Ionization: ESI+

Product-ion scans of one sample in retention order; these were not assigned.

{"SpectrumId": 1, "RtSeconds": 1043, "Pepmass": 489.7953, "msms": [[226.9521,100],[216.9218,78],[226.9696,26],[288.9205,23],[200.9484,19],[218.9240,18],[225.0513,18],[265.0454,16],[225.0623,15],[284.9606,15],[459.9105,14],[246.9503,12],[195.1218,12],[355.0200,12]]}

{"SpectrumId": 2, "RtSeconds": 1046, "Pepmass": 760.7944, "msms": [[226.9511,100],[362.9181,22],[226.9644,21],[225.0526,21],[216.9205,14],[430.9077,13],[242.9301,10],[361.0205,9],[200.9482,8],[430.9279,7],[389.9164,7],[379.0273,6],[412.8957,6],[322.9633,6]]}

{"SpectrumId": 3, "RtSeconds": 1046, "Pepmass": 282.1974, "msms": [[280.0927,100],[250.1779,33],[202.0461,18],[203.0711,17],[282.1987,15],[247.2381,11],[264.1948,10],[223.0288,10],[198.9487,9],[225.1346,9],[219.1729,9],[223.2094,9],[224.2443,9],[268.9460,9]]}

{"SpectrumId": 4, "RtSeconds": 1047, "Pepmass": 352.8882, "msms": [[216.9212,100],[269.0126,56],[226.8953,34],[239.1457,33],[245.1268,33],[271.0589,32],[224.1045,28],[262.2552,27],[232.9043,26],[236.8738,26],[266.9889,26],[322.1461,26],[197.1284,25],[241.0480,25]]}

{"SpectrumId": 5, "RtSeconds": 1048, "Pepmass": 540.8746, "msms": [[200.9510,100],[336.9269,82],[226.9519,78],[225.0516,39],[327.1989,31],[265.0411,26],[361.0305,18],[404.9111,15],[336.9464,13],[335.0264,12],[247.0346,10],[296.9589,10],[267.0975,10],[227.9581,10]]}

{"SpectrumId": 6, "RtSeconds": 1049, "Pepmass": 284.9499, "msms": [[251.1764,100],[224.9991,33],[254.1870,31],[238.1974,31],[267.2116,31],[225.0497,30],[251.2110,29],[198.0235,28],[237.1401,28],[251.1916,28],[216.9260,26],[228.0449,23],[255.8567,23],[268.1909,23]]}

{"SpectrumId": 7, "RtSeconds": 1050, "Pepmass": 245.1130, "msms": [[226.1822,100],[201.0248,29],[231.0321,29],[198.1786,26],[205.1214,26],[218.1000,25],[203.0592,25],[212.1369,24],[204.9746,22],[227.0820,22],[227.0658,20],[217.0862,17],[206.8395,13],[197.0618,11]]}

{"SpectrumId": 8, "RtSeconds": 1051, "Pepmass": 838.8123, "msms": [[226.9508,100],[362.9273,23],[361.0283,14],[566.8878,11],[430.9073,10],[226.9847,10],[225.0514,9],[498.8985,8],[702.8518,7],[497.0023,7],[702.8735,7],[336.9267,6],[634.8757,5],[216.9253,5]]}

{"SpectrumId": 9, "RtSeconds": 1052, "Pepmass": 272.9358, "msms": [[225.0502,100],[226.0567,42],[237.1798,27],[203.0548,19],[245.2659,19],[271.2278,17],[236.0405,16],[197.9912,15],[254.1138,14],[254.1431,14],[203.1050,13],[227.0566,13],[237.2108,13],[203.0701,12]]}

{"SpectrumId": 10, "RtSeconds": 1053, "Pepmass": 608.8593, "msms": [[226.9513,100],[225.0510,51],[336.9231,47],[404.9063,36],[200.9544,36],[472.9013,34],[404.9188,33],[361.0276,23],[420.8857,19],[430.9120,19],[362.9233,18],[340.9206,14],[336.9568,14],[256.9590,14]]}

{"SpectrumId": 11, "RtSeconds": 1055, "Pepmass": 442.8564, "msms": [[226.9531,100],[238.9017,71],[346.9846,56],[305.9467,33],[323.9234,29],[314.8655,27],[211.2416,26],[299.1676,26],[219.1752,26],[320.8368,26],[203.1487,25],[341.0182,25],[225.9209,24],[284.9839,24]]}

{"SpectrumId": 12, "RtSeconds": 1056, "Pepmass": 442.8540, "msms": [[226.9500,100],[308.8827,71],[308.8924,59],[238.9104,50],[346.9909,48],[306.8964,45],[308.8995,44],[262.9212,41],[226.9631,38],[225.0573,36],[288.9175,34],[441.3299,33],[332.8332,27],[409.1907,25]]}

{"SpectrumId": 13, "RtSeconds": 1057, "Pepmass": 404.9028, "msms": [[200.9509,100],[339.0316,34],[379.0236,28],[311.0392,19],[267.1009,16],[312.9019,14],[203.0919,11],[207.0883,11],[336.0330,10],[336.9371,10],[216.9260,10],[225.0565,10],[344.8934,10],[362.9573,10]]}

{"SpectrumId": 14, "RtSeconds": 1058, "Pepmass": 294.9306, "msms": [[225.0515,100],[226.9515,69],[227.0509,13],[203.0722,11],[221.1198,9],[211.1437,8],[204.1426,7],[203.2447,6],[226.8952,6],[239.1173,6],[203.1945,6],[223.0996,6],[238.0580,6],[264.2745,6]]}

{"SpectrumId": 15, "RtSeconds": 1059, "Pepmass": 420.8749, "msms": [[216.9227,100],[226.9519,97],[225.0589,26],[218.9226,23],[216.9513,22],[198.9516,22],[355.0089,15],[226.0468,14],[272.9398,10],[290.9873,10],[282.9144,10],[361.9751,10],[327.0386,10],[208.1537,9]]}

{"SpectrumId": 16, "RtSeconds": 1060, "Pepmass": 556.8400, "msms": [[226.9514,100],[352.8954,32],[225.0534,29],[294.9374,21],[362.9252,20],[216.9261,19],[247.0301,18],[371.2288,18],[284.9582,14],[361.0328,12],[330.8422,12],[293.0384,12],[356.8986,11],[376.9898,9]]}

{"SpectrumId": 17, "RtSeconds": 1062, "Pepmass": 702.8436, "msms": [[226.9517,100],[430.9105,76],[362.9281,29],[498.9021,25],[225.0571,19],[566.8857,19],[226.9703,19],[361.0250,11],[294.9400,11],[431.9113,10],[431.9261,7],[430.8872,7],[634.8748,5],[566.9132,5]]}

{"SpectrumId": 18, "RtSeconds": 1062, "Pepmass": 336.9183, "msms": [[225.0532,100],[245.1228,47],[321.3105,32],[226.0566,27],[335.3150,24],[311.0417,22],[236.8927,21],[283.0928,21],[335.2281,21],[231.1089,20],[225.0336,20],[335.3374,20],[222.0810,19],[222.1267,19]]}

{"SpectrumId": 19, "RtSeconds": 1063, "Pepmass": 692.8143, "msms": [[226.9533,100],[225.0551,41],[430.9163,39],[362.9225,38],[488.8703,30],[200.9543,30],[361.0287,28],[420.8942,26],[420.8753,25],[216.9269,25],[226.9767,23],[442.9694,19],[265.0428,17],[352.8919,14]]}

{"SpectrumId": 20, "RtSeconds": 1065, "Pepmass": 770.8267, "msms": [[226.9510,100],[498.9026,21],[225.0553,20],[430.9142,15],[634.8723,13],[566.8964,11],[362.9242,7],[361.0297,6],[362.0300,6],[253.9455,5],[294.9394,5],[227.9517,5],[200.9510,4],[548.8328,4]]}

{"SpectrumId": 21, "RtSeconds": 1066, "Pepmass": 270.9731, "msms": [[225.0531,100],[226.0685,30],[205.1127,25],[237.1189,22],[235.1993,19],[269.1971,19],[195.1347,19],[209.1044,18],[235.1547,17],[197.0553,16],[227.0520,16],[208.1471,15],[234.0035,14],[253.2702,14]]}

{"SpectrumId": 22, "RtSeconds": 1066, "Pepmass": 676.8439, "msms": [[226.9503,100],[225.0529,39],[200.9516,36],[404.9086,33],[472.8978,20],[362.9274,16],[540.8840,14],[336.9258,13],[663.4581,11],[216.9230,10],[220.9390,10],[407.0208,9],[430.9218,9],[226.0567,8]]}

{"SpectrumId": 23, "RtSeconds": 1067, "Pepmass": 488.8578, "msms": [[226.9503,100],[216.9229,46],[284.9926,27],[225.0553,27],[227.9486,15],[200.9523,14],[232.9089,12],[352.9020,11],[284.9568,10],[227.0012,10],[282.8971,9],[402.9248,9],[355.8647,8],[219.0098,8]]}

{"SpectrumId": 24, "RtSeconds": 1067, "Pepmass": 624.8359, "msms": [[226.9501,100],[225.0557,38],[362.9319,26],[226.9652,22],[430.9135,21],[361.0246,17],[362.9168,16],[352.8959,15],[422.8708,15],[420.8845,14],[216.9213,12],[216.9621,10],[600.0630,9],[515.8865,8]]}

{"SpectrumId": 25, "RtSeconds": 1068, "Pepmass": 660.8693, "msms": [[226.9499,100],[225.0535,47],[265.0496,15],[242.9256,12],[200.9496,12],[362.9202,10],[298.9903,9],[359.9858,9],[479.2301,8],[372.9766,8],[395.0143,7],[458.9582,7],[658.4939,7],[361.0321,7]]}

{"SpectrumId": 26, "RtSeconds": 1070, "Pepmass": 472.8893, "msms": [[200.9526,100],[226.9519,40],[336.9243,38],[270.9784,27],[294.9160,24],[225.0524,15],[268.9082,13],[208.8767,12],[470.3343,12],[407.0230,11],[200.9846,10],[225.0646,9],[293.0401,8],[288.9202,8]]}

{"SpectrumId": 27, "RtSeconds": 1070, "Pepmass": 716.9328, "msms": [[226.9516,100],[442.8608,15],[242.9229,14],[225.0547,12],[267.0990,11],[294.9371,10],[472.9011,10],[420.8855,8],[446.8989,8],[496.8708,7],[242.9345,7],[430.8916,7],[306.9001,7],[320.9532,7]]}

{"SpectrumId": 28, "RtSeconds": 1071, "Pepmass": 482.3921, "msms": [[283.1744,100],[226.9499,76],[387.9802,27],[226.9823,26],[225.0536,23],[284.1720,22],[345.0753,21],[226.9655,16],[336.9242,16],[306.8953,13],[467.7974,13],[340.9320,12],[286.8994,12],[437.0797,12]]}

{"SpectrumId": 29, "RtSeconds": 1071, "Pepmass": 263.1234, "msms": [[203.0701,100],[204.0746,28],[197.0253,12],[194.9871,10],[225.0198,10],[227.1789,10],[247.2164,10],[204.1098,9],[204.9921,9],[220.0258,8],[221.0784,8],[231.1507,8],[241.0100,7],[208.0918,7]]}

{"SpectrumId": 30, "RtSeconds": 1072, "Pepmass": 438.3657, "msms": [[239.1505,100],[226.9466,51],[325.0094,40],[232.9072,37],[301.2015,33],[195.1258,30],[232.8949,27],[216.9216,26],[240.1446,21],[239.1699,19],[240.1702,15],[258.8871,13],[231.2020,13],[239.1812,13]]}

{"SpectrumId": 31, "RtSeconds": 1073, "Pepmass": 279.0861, "msms": [[219.0575,100],[201.0423,91],[202.0493,38],[203.0670,21],[246.1441,14],[194.9850,12],[199.0300,11],[209.8843,11],[236.1675,11],[227.0543,10],[221.0420,10],[220.0599,9],[220.2302,9],[256.8861,9]]}

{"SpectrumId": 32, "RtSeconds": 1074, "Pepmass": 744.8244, "msms": [[226.9509,100],[225.0518,40],[200.9524,36],[472.8982,27],[430.9171,18],[540.8848,14],[242.9297,11],[362.9284,9],[404.9184,9],[361.0273,8],[420.8810,8],[336.9305,7],[566.8824,7],[301.2110,6]]}

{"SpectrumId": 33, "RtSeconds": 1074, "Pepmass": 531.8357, "msms": [[226.9500,100],[489.8001,37],[200.9536,36],[225.0501,27],[329.2121,17],[226.9651,13],[471.7842,12],[362.9338,12],[336.8081,12],[226.9769,11],[242.9489,11],[361.0146,10],[497.0071,10],[361.0277,10]]}

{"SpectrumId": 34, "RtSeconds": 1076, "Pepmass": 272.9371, "msms": [[225.0533,100],[226.0511,60],[227.0471,52],[225.0709,30],[255.1911,26],[256.2682,24],[255.2424,21],[200.1077,20],[255.2302,20],[199.0135,19],[237.2155,19],[213.1369,19],[254.1480,19],[203.0701,17]]}

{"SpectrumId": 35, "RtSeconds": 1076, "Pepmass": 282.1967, "msms": [[280.1010,100],[279.0941,97],[250.1817,52],[251.1772,39],[203.0724,37],[220.0574,37],[201.0464,25],[207.1037,23],[225.1139,23],[250.1687,22],[222.0719,21],[225.1254,20],[200.9488,19],[202.0505,19]]}

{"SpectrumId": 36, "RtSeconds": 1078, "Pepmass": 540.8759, "msms": [[336.9275,100],[200.9513,61],[226.9493,60],[225.0497,25],[327.1960,22],[404.9113,18],[337.9399,13],[268.9676,11],[362.9284,9],[216.9231,9],[485.8177,9],[335.0282,8],[330.8418,8],[336.0323,8]]}

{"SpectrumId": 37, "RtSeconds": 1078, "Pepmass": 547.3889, "msms": [[305.1379,100],[226.9513,64],[225.0547,27],[323.1505,22],[306.1401,19],[489.8140,19],[324.1572,14],[336.8033,14],[522.0607,11],[471.8055,10],[198.9556,9],[272.9321,9],[342.8779,9],[226.9931,8]]}

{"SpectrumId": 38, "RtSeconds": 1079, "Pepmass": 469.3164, "msms": [[226.9523,100],[283.1721,75],[200.9523,63],[245.1171,63],[294.9174,47],[246.1221,40],[284.1790,35],[350.9993,32],[283.1998,28],[330.8431,27],[262.9236,26],[226.8969,24],[218.9217,23],[236.8790,23]]}

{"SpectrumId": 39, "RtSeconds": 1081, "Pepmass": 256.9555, "msms": [[195.1817,100],[255.0542,84],[212.1101,76],[226.0405,76],[196.9178,73],[229.0979,70],[219.0618,65],[222.1380,62],[227.0889,59],[224.0862,57],[240.1552,54],[241.0836,54],[197.1133,49],[255.2155,49]]}

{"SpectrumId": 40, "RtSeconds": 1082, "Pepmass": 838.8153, "msms": [[226.9518,100],[430.9120,14],[702.8661,14],[566.8880,13],[362.9321,7],[294.9421,6],[498.9107,5],[242.9262,5],[225.0559,5],[634.8705,4],[288.9301,4],[293.0367,3],[228.9568,3],[362.9717,3]]}

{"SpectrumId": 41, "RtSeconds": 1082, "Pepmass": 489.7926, "msms": [[226.9505,100],[216.9229,80],[288.9208,37],[226.9943,16],[195.9009,13],[395.0005,12],[200.9521,11],[388.9331,11],[489.7953,11],[434.3286,10],[264.1028,10],[284.9063,10],[418.7962,10],[224.8637,10]]}

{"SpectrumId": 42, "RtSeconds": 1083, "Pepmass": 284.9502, "msms": [[283.2061,100],[251.2024,94],[269.2372,63],[212.0767,59],[225.1897,59],[239.0912,59],[283.2654,57],[254.8757,55],[208.0322,53],[262.8976,53],[226.1809,49],[258.9955,49],[251.1745,45],[254.0772,45]]}

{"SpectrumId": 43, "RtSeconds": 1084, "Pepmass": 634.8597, "msms": [[226.9491,100],[430.9135,77],[362.9244,60],[225.0520,35],[200.9533,9],[362.9601,8],[336.8001,8],[498.8962,7],[430.9433,7],[303.9020,6],[303.8204,6],[489.9155,6],[361.0116,6],[588.8994,6]]}

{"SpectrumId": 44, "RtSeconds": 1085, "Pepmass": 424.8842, "msms": [[245.1180,100],[239.1494,25],[288.9215,18],[220.9302,17],[203.0677,17],[246.1163,16],[245.1378,15],[226.9493,8],[263.1272,5],[259.2394,4],[324.8651,4],[388.2692,4],[391.2520,4],[300.8858,3]]}

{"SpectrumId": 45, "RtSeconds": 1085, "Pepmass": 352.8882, "msms": [[203.0708,100],[245.1172,66],[250.8940,58],[309.9510,56],[226.9528,48],[305.0372,46],[216.9227,39],[218.8748,37],[196.8899,28],[268.8763,28],[295.1540,27],[305.0557,27],[215.8991,27],[238.9161,27]]}

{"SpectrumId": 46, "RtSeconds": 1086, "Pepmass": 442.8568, "msms": [[306.8965,100],[260.8835,70],[441.2964,65],[308.9055,62],[344.9990,50],[232.9149,48],[240.9001,42],[328.8582,42],[226.9482,41],[226.9585,38],[223.0905,34],[308.8722,30],[356.9050,30],[384.2792,30]]}

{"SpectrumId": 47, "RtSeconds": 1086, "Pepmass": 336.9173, "msms": [[200.9512,100],[245.1177,86],[197.9024,51],[225.0670,46],[295.9285,42],[200.9358,35],[236.8596,31],[208.8787,30],[224.8820,30],[245.1364,29],[305.2884,29],[254.8830,26],[203.1006,25],[235.8829,25]]}

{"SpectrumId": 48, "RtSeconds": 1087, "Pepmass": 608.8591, "msms": [[226.9508,100],[404.9146,67],[336.9265,58],[200.9527,45],[225.0506,34],[361.0203,26],[472.8969,24],[334.9333,21],[362.9276,21],[218.9208,17],[356.9701,16],[200.9675,16],[216.9238,13],[348.8906,13]]}

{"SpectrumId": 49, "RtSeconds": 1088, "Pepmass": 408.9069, "msms": [[272.9428,100],[339.1516,42],[270.9747,41],[204.9566,37],[379.0310,30],[195.1154,29],[336.8939,29],[274.9487,25],[342.9328,24],[381.0284,23],[371.2309,21],[385.7426,20],[238.1477,19],[343.7997,19]]}

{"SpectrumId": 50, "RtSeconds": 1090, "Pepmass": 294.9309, "msms": [[225.0536,100],[226.9465,68],[226.9571,60],[226.9720,27],[204.0759,25],[277.2126,12],[237.1307,11],[237.0434,11],[203.0701,10],[228.0518,10],[250.9805,10],[256.9744,9],[225.0818,9],[205.0929,9]]}

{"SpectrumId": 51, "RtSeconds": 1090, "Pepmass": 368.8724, "msms": [[232.9099,100],[324.8276,32],[268.2657,30],[244.9950,21],[214.9757,21],[289.2351,20],[367.2863,20],[204.9154,19],[236.0687,19],[257.9913,19],[298.8976,19],[303.0458,19],[275.2815,19],[304.8766,19]]}

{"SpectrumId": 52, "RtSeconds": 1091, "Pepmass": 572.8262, "msms": [[226.9504,100],[489.8033,57],[336.8063,47],[436.8705,42],[368.8835,39],[471.7875,29],[232.9064,22],[288.9231,21],[426.7987,20],[467.8281,17],[467.8428,16],[381.8011,16],[485.8418,16],[318.7946,15]]}

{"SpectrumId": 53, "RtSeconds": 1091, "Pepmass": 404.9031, "msms": [[200.9504,100],[225.0529,28],[379.0274,23],[324.9151,15],[362.9747,15],[270.9732,12],[279.1684,12],[201.1036,12],[202.9850,12],[300.8937,12],[210.9502,12],[317.3121,12],[285.1803,11],[392.0124,11]]}

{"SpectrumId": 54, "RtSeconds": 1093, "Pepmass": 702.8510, "msms": [[226.9515,100],[430.9129,63],[430.9228,52],[362.9315,30],[216.9246,22],[498.9026,22],[242.9174,21],[288.9173,20],[481.9435,17],[226.9718,16],[294.8861,14],[226.9841,12],[566.8735,11],[306.8957,11]]}

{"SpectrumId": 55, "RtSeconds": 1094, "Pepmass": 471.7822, "msms": [[200.9533,100],[226.9515,41],[208.8837,38],[218.8637,25],[336.9400,24],[428.7921,23],[294.9209,20],[295.9185,17],[362.9304,17],[300.8893,16],[357.8101,15],[278.9056,15],[336.9219,13],[434.3669,12]]}

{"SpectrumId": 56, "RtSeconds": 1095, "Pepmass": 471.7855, "msms": [[294.9167,100],[200.9505,96],[428.8080,29],[226.9503,24],[426.7910,23],[226.9638,21],[336.9306,20],[453.3463,20],[281.9061,19],[208.8853,18],[294.8595,18],[361.0342,18],[469.3241,18],[294.7928,17]]}

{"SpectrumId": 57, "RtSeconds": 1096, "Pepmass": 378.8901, "msms": [[226.8951,100],[337.9726,92],[295.9235,53],[254.8875,42],[206.8835,41],[214.9835,40],[195.1201,39],[208.9041,37],[295.9336,37],[253.8700,36],[236.8785,35],[296.9318,35],[377.2109,33],[208.8837,32]]}

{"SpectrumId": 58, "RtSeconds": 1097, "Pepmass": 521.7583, "msms": [[226.9569,100],[421.8346,46],[226.9885,45],[427.8480,45],[242.9241,39],[460.8197,39],[232.9136,36],[330.8524,35],[330.8394,34],[230.9041,32],[290.8149,32],[519.2590,32],[283.8686,31],[198.9552,30]]}

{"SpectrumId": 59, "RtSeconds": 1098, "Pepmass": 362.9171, "msms": [[226.9483,100],[225.0453,44],[314.2481,31],[227.0689,24],[209.8917,24],[314.2525,23],[213.1570,20],[280.9052,17],[225.9093,16],[336.9343,15],[208.8920,15],[226.0589,14],[324.0060,14],[244.8968,13]]}

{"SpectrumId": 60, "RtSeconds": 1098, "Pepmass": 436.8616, "msms": [[239.1513,100],[300.8930,86],[232.9157,52],[232.9013,49],[226.9486,35],[254.8977,25],[366.9812,23],[220.9321,20],[322.9323,19],[288.9269,17],[359.1701,16],[369.1986,16],[231.8938,16],[335.0235,16]]}

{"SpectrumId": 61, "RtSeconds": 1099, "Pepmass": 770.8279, "msms": [[226.9521,100],[416.8647,19],[450.8171,13],[226.9787,13],[198.9572,12],[306.8765,10],[294.9226,10],[430.9229,10],[306.8497,10],[242.9173,9],[586.9155,9],[498.9077,9],[704.6228,8],[330.9127,8]]}

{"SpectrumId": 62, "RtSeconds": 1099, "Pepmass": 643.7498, "msms": [[226.9503,100],[232.9063,61],[242.9259,26],[294.8771,22],[574.8480,18],[227.9551,18],[441.8948,16],[306.8443,16],[444.8234,15],[587.8552,15],[439.1335,15],[510.8178,15],[535.6525,13],[507.7843,13]]}

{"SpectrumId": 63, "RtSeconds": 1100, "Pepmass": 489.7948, "msms": [[226.9493,100],[422.8726,62],[471.8026,48],[284.9527,35],[330.8109,30],[220.9340,29],[288.9202,27],[397.9476,26],[216.9260,25],[428.7924,25],[200.9515,23],[422.0920,20],[204.8799,19],[225.0450,19]]}

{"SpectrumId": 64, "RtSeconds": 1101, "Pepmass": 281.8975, "msms": [[280.0975,100],[250.1809,28],[203.0690,24],[279.0930,19],[205.0129,17],[222.1403,15],[221.0556,13],[203.0483,11],[219.0550,11],[219.1729,11],[261.2347,11],[279.1249,11],[215.8879,11],[220.1280,11]]}

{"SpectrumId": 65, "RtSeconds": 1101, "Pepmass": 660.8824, "msms": [[226.9516,100],[598.8359,22],[323.8269,20],[272.8891,20],[592.8951,19],[306.8561,19],[482.8455,15],[274.8932,14],[453.8969,14],[267.9229,13],[335.9078,13],[592.9128,13],[593.9036,12],[308.6704,12]]}

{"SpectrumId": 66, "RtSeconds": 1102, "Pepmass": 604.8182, "msms": [[226.9511,100],[267.9262,35],[398.8940,32],[200.9576,28],[294.9252,20],[288.9178,20],[263.1742,19],[536.8486,19],[426.7879,18],[300.8899,17],[412.8465,17],[232.9053,16],[285.8183,16],[278.9093,15]]}

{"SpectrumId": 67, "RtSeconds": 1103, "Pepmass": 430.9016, "msms": [[226.9506,100],[225.0522,14],[306.8573,13],[226.9690,13],[227.9567,9],[362.8574,8],[405.8674,8],[271.1899,7],[294.8743,7],[364.8133,6],[296.8711,5],[361.0408,5],[400.1343,5],[304.9220,5]]}

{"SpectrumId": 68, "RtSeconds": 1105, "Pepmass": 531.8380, "msms": [[226.9504,100],[489.8058,99],[312.8028,41],[471.7873,38],[294.9230,35],[490.8160,33],[336.7986,31],[198.9582,31],[337.8008,31],[464.8196,30],[453.7993,30],[381.7981,29],[467.8364,28],[368.8417,28]]}

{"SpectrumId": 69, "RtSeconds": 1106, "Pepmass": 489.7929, "msms": [[226.9505,100],[288.9201,45],[216.9215,31],[471.7886,28],[288.9332,23],[298.9041,19],[446.9447,16],[312.8017,16],[326.8226,15],[265.0041,14],[379.8037,14],[432.7508,14],[194.9315,14],[220.9327,14]]}

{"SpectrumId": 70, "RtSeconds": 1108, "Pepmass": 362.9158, "msms": [[226.9519,100],[360.3180,54],[218.8690,46],[295.9526,39],[336.8921,37],[195.9009,34],[361.2719,32],[302.6701,31],[317.0368,23],[232.8762,22],[234.9059,21],[249.9315,21],[252.8927,21],[226.0543,20]]}

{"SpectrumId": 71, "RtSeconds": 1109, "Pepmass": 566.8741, "msms": [[226.9502,100],[430.9219,32],[362.9221,24],[430.8613,17],[267.9265,17],[371.2330,16],[502.8075,16],[323.9647,14],[430.8992,14],[399.8496,14],[498.8142,14],[254.9770,13],[494.8221,13],[508.8537,12]]}

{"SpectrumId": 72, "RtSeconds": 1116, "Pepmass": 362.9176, "msms": [[226.9480,100],[216.8684,48],[225.0506,35],[334.8105,32],[361.1758,31],[201.8851,28],[269.0589,24],[240.1504,23],[318.1798,23],[341.9006,23],[237.8761,22],[326.8642,22],[220.8872,22],[227.8877,22]]}

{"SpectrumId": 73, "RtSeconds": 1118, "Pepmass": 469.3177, "msms": [[283.1756,100],[294.9149,69],[288.9201,56],[292.9237,32],[422.8109,30],[372.8838,27],[208.8853,26],[226.9561,26],[272.9018,25],[258.9462,25],[451.3591,25],[416.9280,23],[353.9267,21],[196.1452,20]]}

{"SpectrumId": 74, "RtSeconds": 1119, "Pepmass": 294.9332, "msms": [[226.9480,100],[221.1150,49],[254.8879,42],[279.2400,29],[211.9118,27],[213.9601,26],[243.0986,26],[253.8893,26],[226.1141,24],[225.0588,23],[251.1770,23],[201.1745,22],[219.9645,22],[242.9912,21]]}

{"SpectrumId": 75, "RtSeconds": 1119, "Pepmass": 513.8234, "msms": [[327.2051,100],[226.9544,90],[426.7971,89],[267.9371,77],[295.8906,74],[336.8011,66],[489.8043,63],[381.8027,60],[197.0930,58],[306.8899,51],[466.9322,50],[490.8149,44],[302.8178,43],[444.8127,43]]}

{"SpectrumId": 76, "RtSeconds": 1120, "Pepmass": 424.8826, "msms": [[245.1180,100],[239.1494,97],[288.9218,73],[239.1705,23],[246.1224,17],[274.1854,15],[390.3805,14],[296.8791,14],[308.8883,14],[300.8970,14],[242.8958,13],[263.8217,13],[293.1403,13],[336.9764,13]]}

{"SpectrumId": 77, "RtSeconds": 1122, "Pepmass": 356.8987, "msms": [[288.9202,100],[220.9398,48],[220.9290,46],[287.8543,29],[264.8521,28],[280.9206,28],[329.9072,28],[338.9012,27],[238.9942,26],[282.8971,26],[316.9332,25],[206.9099,24],[253.9942,24],[222.8779,24]]}

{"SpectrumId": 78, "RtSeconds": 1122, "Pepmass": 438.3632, "msms": [[239.1511,100],[381.9341,17],[232.9187,17],[232.9086,15],[306.1404,12],[236.9020,12],[211.0369,10],[344.8734,9],[300.8990,9],[240.1552,9],[436.7373,9],[320.8861,8],[283.7396,8],[367.3303,8]]}

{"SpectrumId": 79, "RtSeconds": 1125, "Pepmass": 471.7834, "msms": [[200.9479,100],[226.9512,94],[294.9228,63],[208.8829,53],[226.8957,40],[200.9336,34],[268.8997,30],[250.9053,27],[346.8459,25],[236.8834,24],[296.9081,24],[221.1148,23],[469.3169,23],[320.7786,21]]}

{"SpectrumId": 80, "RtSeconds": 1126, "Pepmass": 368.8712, "msms": [[232.9001,100],[232.9142,80],[324.8269,47],[367.2804,38],[268.2668,26],[268.2554,25],[195.1304,24],[366.2602,21],[325.0065,20],[254.8904,19],[257.1217,19],[301.2204,19],[367.2129,19],[347.9305,18]]}

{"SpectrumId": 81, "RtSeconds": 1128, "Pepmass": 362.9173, "msms": [[226.9506,100],[294.8775,33],[220.8897,24],[270.2082,15],[218.8673,15],[233.8817,15],[261.1828,14],[250.8786,13],[333.9120,13],[361.3288,13],[231.8634,13],[299.9227,13],[235.1734,12],[262.8876,12]]}

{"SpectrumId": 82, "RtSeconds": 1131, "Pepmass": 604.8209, "msms": [[226.9529,100],[536.8398,31],[288.9242,26],[218.9463,20],[556.8594,20],[305.9226,17],[216.9283,16],[502.8752,16],[309.2597,16],[354.8156,16],[398.8370,16],[442.8973,15],[520.8687,14],[219.0528,14]]}

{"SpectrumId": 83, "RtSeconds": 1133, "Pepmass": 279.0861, "msms": [[201.0432,100],[219.0529,38],[196.0145,12],[249.0103,10],[220.0553,9],[238.0603,8],[203.0046,8],[215.0632,8],[255.9178,8],[202.0396,8],[277.2177,8],[230.0465,7],[202.9872,7],[238.9469,7]]}

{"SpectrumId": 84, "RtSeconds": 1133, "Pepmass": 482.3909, "msms": [[283.1796,100],[226.9469,26],[471.7958,23],[208.8826,22],[366.9636,21],[319.8990,20],[469.8398,19],[221.1396,18],[226.9574,16],[239.1693,16],[278.9648,16],[311.2226,14],[361.8324,14],[409.9187,14]]}

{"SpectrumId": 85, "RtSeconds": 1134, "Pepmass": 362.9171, "msms": [[226.9516,100],[226.8859,42],[301.1564,40],[226.8962,35],[345.7211,35],[276.9068,33],[295.0698,33],[316.9686,32],[299.0934,30],[302.1670,30],[305.2161,30],[197.8878,29],[288.9305,29],[335.2364,29]]}

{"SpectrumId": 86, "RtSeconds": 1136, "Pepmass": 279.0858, "msms": [[201.0433,100],[219.0567,51],[220.0406,14],[247.1803,13],[257.1634,12],[239.0202,11],[203.0003,10],[213.0207,10],[263.1011,10],[220.9373,10],[224.0976,10],[226.8928,10],[216.9508,9],[218.0254,9]]}

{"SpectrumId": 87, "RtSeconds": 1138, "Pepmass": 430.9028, "msms": [[226.9523,100],[294.8798,26],[225.0531,11],[318.8746,9],[411.0103,8],[213.1660,7],[362.8376,7],[266.8863,7],[285.8502,7],[293.9927,7],[340.0012,7],[322.9680,6],[376.7014,6],[216.9237,6]]}

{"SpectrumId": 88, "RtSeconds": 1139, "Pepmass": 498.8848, "msms": [[226.9501,100],[430.8412,21],[486.8029,21],[283.1789,20],[204.9477,19],[294.9160,17],[322.9104,17],[386.8889,15],[362.8610,13],[362.9320,12],[433.5154,12],[431.8342,11],[229.2115,10],[281.9041,10]]}

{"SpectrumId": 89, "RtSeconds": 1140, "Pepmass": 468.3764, "msms": [[283.1755,100],[294.9193,49],[292.9179,29],[284.1741,24],[252.1625,24],[330.9157,21],[262.9247,19],[310.2393,17],[444.8072,17],[194.9371,16],[239.1362,16],[305.8289,16],[254.9735,15],[386.4615,15]]}

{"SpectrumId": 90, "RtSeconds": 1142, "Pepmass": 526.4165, "msms": [[327.1994,100],[226.9496,17],[239.1470,12],[256.9572,11],[468.8695,10],[270.9484,10],[449.8255,10],[296.8579,10],[432.9260,9],[523.5820,9],[266.8838,8],[410.9142,8],[344.8948,8],[327.2296,8]]}

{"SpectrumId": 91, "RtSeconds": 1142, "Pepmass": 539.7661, "msms": [[327.2029,100],[330.8515,74],[200.9484,64],[198.9552,63],[404.8480,55],[336.9272,52],[226.9488,49],[328.2013,49],[288.9228,39],[292.9211,38],[240.9041,38],[434.8778,38],[336.9172,37],[427.8942,37]]}
